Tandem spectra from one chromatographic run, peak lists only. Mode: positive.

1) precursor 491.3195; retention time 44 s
m/z           Intensität
164.0318      40
245.0585      46
369.2249      100

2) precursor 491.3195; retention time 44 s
m/z           Intensität
76.0767       100
244.9581      56
390.1738      44
409.0438      26

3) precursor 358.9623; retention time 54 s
m/z           Intensität
216.9482      87
256.9655      47
279.9341      8
358.9576      100

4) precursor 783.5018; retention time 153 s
m/z           Intensität
67.0277       26
89.0602       38
121.0499      64
156.0406      13
199.1329      100
215.1258      22
481.1523      22
764.0381      15

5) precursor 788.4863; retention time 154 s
m/z           Intensität
131.0865      11
199.1295      6
269.1554      13
414.2152      100
425.2116      4
577.3408      6

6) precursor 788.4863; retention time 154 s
m/z           Intensität
139.1122      10
359.2039      17
414.2135      100
592.7975      21
723.0662      4

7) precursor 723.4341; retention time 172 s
m/z           Intensität
69.0320       6
203.0607      10
337.2384      16
391.0941      12
394.1861      15
683.4618      5
705.2043      13
705.9114      18
723.4294      100

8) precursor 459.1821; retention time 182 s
m/z           Intensität
71.0858       13
89.0610       20
101.1131      5
133.0883      6
169.1908      10
195.1227      9
230.2473      10
300.2710      7
363.3105      100
380.3343      7
387.3226      8
459.1779      92

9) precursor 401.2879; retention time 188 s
m/z           Intensität
127.1128      10
163.1483      4
180.0764      12
181.0978      11
293.1589      12
401.2863      100

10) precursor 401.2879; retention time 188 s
m/z           Intensität
109.1001      18
111.0456      3
309.2186      9
327.2304      6
401.2898      100

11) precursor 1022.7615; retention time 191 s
m/z           Intensität
117.0869      7
175.1309      19
523.3865      5
1022.7538     100

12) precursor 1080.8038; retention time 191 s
m/z           Intensität
100.0855      4
117.0913      7
233.1712      11
523.3805      14
939.2338      8
1061.6105     5
1064.7731     5
1080.7965     100

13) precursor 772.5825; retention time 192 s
m/z           Intensität
99.0795       33
140.1118      10
157.1193      44
161.1164      6
173.1158      3
215.1673      10
323.2576      7
367.2642      3
529.8074      7
589.3058      3
692.4774      7
755.5550      6
756.5430      4
772.5791      100

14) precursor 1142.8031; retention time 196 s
m/z           Intensität
71.0838       10
89.0605       10
131.0725      5
183.2121      4
223.1537      6
1125.7537     9
1142.7998     100

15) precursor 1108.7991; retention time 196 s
m/z           Intensität
87.0439       12
88.0463       3
145.0853      13
203.1255      4
261.1687      11
264.2701      2
291.2177      3
704.9363      1
1108.7917     100

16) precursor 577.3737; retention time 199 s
m/z           Intensität
146.9828      4
184.0735      6
312.1595      6
322.2433      4
336.9147      4
519.2629      3
520.3333      5
577.3729      100

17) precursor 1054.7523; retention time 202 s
m/z           Intensität
71.0857       38
73.0631       9
87.0456       9
89.0608       25
117.0930      10
133.0840      11
349.2236      19
355.0693      7
565.3165      10
567.3167      12
661.4228      5
798.3705      9
811.4951      6
826.7883      7
850.4572      19
981.4705      6
993.6942      4
1037.7273     15
1054.7424     100

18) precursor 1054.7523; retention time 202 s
m/z           Intensität
113.1302      9
117.0877      8
133.0874      2
485.2893      8
513.2288      3
706.1268      7
766.4008      2
1025.0253     3
1037.7106     10
1038.7241     7
1054.7456     100

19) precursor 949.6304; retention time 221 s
m/z           Intensität
419.2522      6
496.3394      100
497.3435      34
544.3260      30
549.4122      5
941.1334      9

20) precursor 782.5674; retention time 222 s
m/z           Intensität
81.0711       5
89.0577       16
105.1096      4
121.0481      18
133.0849      3
173.1336      6
307.2631      100
308.2675      5
332.2494      9
333.2762      20
351.2876      7
395.3121      6
403.1195      10
765.5404      12
782.5698      8

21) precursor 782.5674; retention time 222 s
m/z           Intensität
67.0276       13
89.0608       12
133.0875      11
185.0757      6
243.1433      10
307.2611      17
308.2672      8
333.2730      13
371.0961      11
395.3108      5
663.4460      4
765.5346      6
766.5289      6
782.5626      100

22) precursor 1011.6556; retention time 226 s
m/z           Intensität
510.3361      17
523.3586      7
524.2993      13
525.2524      3
525.3085      100
526.3089      10
533.3373      4
950.5940      5
952.2237      4
994.7021      4
1011.6519     9

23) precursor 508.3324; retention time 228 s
m/z           Intensität
73.0625       6
104.1043      6
120.9667      6
209.1130      6
346.3328      24
386.3212      4
448.2825      21
465.2836      21
466.2895      100

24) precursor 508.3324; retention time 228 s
m/z           Intensität
145.9965      3
209.1189      13
231.1425      7
251.1602      8
252.1676      14
346.3314      7
448.2836      33
465.2911      16
466.2940      100
490.3915      9
491.3233      6

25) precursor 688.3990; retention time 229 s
m/z           Intensität
157.1236      6
309.1763      3
426.3228      3
484.3666      3
506.3302      4
540.2347      3
561.3171      3
628.3221      3
629.3203      33
629.3654      6
630.0385      2
630.3530      8
671.4911      2
688.3941      100

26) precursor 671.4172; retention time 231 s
m/z           Intensität
133.0839      7
427.1130      7
613.3490      43
655.4965      4
671.4110      100

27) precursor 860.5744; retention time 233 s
m/z           Intensität
213.1603      8
229.1986      4
255.1577      17
313.2486      8
341.2850      7
381.3174      19
381.3462      3
548.3099      15
657.3004      4
671.4034      6
697.4354      5
709.5519      28
727.5635      100
727.6301      9
728.5828      18
780.6058      22
781.6201      19

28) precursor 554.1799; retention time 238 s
m/z           Intensität
73.0468       40
207.0332      12
223.0632      45
266.9988      28
281.0506      45
282.0505      4
297.0802      5
339.0401      5
341.0159      6
355.0702      100
356.0677      14
371.1007      21
415.0380      3

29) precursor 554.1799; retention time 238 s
m/z           Intensität
73.0466       9
223.0642      35
224.0676      4
268.0015      3
281.0526      12
297.0809      19
355.0701      88
356.0714      9
371.1014      100
372.1003      10

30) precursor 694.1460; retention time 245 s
m/z           Intensität
184.0724      19
606.2915      6
658.4917      6
677.5397      7
694.1403      100

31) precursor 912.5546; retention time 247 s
m/z           Intensität
104.1084      10
184.0696      11
327.2888      5
481.2106      5
487.2791      7
503.2482      9
546.3511      34
547.3593      6
562.3279      100
563.3302      13
810.4413      4

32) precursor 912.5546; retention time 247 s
m/z           Intensität
91.0536       6
194.1157      4
481.2064      17
487.2734      5
503.2528      6
546.3508      8
562.3252      100
563.3359      11
761.4136      4
912.5520      34

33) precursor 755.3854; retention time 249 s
m/z           Intensität
390.1862      5
405.1597      100
679.4059      5
755.3831      74

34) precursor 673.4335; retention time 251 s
m/z           Intensität
100.0839      1
184.0738      6
199.1320      12
482.2093      6
673.4282      100

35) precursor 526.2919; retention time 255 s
m/z           Intensität
69.0693       23
104.1070      3
105.1090      18
121.0634      16
133.0881      12
167.9786      38
327.1975      13
465.2381      100
526.2850      28

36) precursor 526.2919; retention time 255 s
m/z           Intensität
167.9772      30
184.0740      10
269.1107      13
361.9633      7
465.2330      52
468.1971      8
508.3614      7
509.4038      29
526.2853      100

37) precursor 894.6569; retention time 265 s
m/z           Intensität
86.0951       28
139.9128      7
184.0737      45
199.1317      44
225.1480      12
283.2677      10
284.2661      4
295.2612      20
309.2783      100
331.2102      6
353.2992      12
368.0990      10
441.3601      10
617.4639      11
700.4402      5
812.5128      6
894.6526      81

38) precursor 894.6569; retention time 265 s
m/z           Intensität
184.0741      7
199.1356      7
309.2795      4
658.1110      12
779.4890      4
890.5193      7
894.6493      100

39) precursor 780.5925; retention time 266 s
m/z           Intensität
173.1532      98
184.0744      44
199.1263      58
200.1347      54
219.1175      60
233.1761      41
281.0464      100
283.2647      36
772.5059      23

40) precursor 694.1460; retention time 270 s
m/z           Intensität
81.0698       7
90.0900       5
115.1101      12
117.0901      9
506.0566      3
508.1647      11
600.0956      5
694.1418      100

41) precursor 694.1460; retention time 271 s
m/z           Intensität
534.2938      5
694.1417      100

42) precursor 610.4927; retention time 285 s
m/z           Intensität
99.1175       8
114.8920      5
133.0852      15
147.0662      18
309.2798      14
311.2936      100
312.2921      28
337.2740      10
355.0632      12
355.3185      23
521.4368      37
593.4645      7

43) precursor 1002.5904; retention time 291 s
m/z           Intensität
900.1292      31
918.3454      21
970.5580      10
1002.5923     100

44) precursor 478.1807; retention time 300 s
m/z           Intensität
73.0476       18
147.0666      5
162.9679      10
207.0310      10
209.1115      9
221.0844      7
223.0628      100
266.9989      37
267.9922      9
281.0503      52
282.0475      16
311.2958      13
355.0707      38
356.0700      4
443.3468      11

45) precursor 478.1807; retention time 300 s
m/z           Intensität
73.0470       13
97.1002       3
119.0468      6
209.1167      16
209.2225      9
221.0836      31
223.0619      27
241.1423      6
266.9987      14
281.0522      31
282.0442      7
297.0800      14
298.0813      20
355.0701      100
356.0714      42
371.0996      48
372.1016      11
433.3794      4

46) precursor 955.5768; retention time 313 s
m/z           Intensität
356.2296      2
955.5688      100

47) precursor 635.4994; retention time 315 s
m/z           Intensität
70.0638       10
89.0600       16
308.2874      3
329.2419      100
330.2426      6
635.4973      7

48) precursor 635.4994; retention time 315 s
m/z           Intensität
129.0680      23
151.1118      18
201.1114      3
223.0602      4
298.3426      7
329.2422      24
330.2050      4
330.2470      7
366.1641      8
509.2617      4
617.3030      6
635.4965      100

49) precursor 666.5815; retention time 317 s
m/z           Intensität
109.0992      5
262.2236      7
305.2466      7
329.2428      100
330.2459      14
360.3285      15
361.3251      3
502.1483      4
631.4943      4

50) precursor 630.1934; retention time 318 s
m/z           Intensität
73.0454       31
99.0792       10
207.0357      14
223.0616      56
223.7506      10
266.9962      5
281.0500      21
355.0702      100
356.0758      19
371.0985      27
372.0976      13
429.0947      17
529.8987      4
557.2984      29
577.4829      4
612.1844      4

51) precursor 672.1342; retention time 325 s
m/z           Intensität
89.0586       4
117.0707      11
133.0839      24
207.0308      37
221.0811      9
223.0634      25
240.1645      21
245.2301      16
281.0503      18
282.0509      13
285.2719      8
297.0843      27
326.8980      12
337.2772      9
341.0185      100
342.0139      10
355.2904      5
373.2882      10
415.0356      81
416.0376      11
460.9510      12
461.9520      14
475.0032      11
476.9949      6
534.9699      18
565.0699      11
636.5215      8
637.0971      19

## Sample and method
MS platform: 6560 Q-TOF LC/MS
Study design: Untargeted LC-HRMS lipidomics platform applied to zebrafish liver tissue.
Run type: pooled QC
Project: Lipidomics of zebrafish liver tissues
Tags: lipidomics
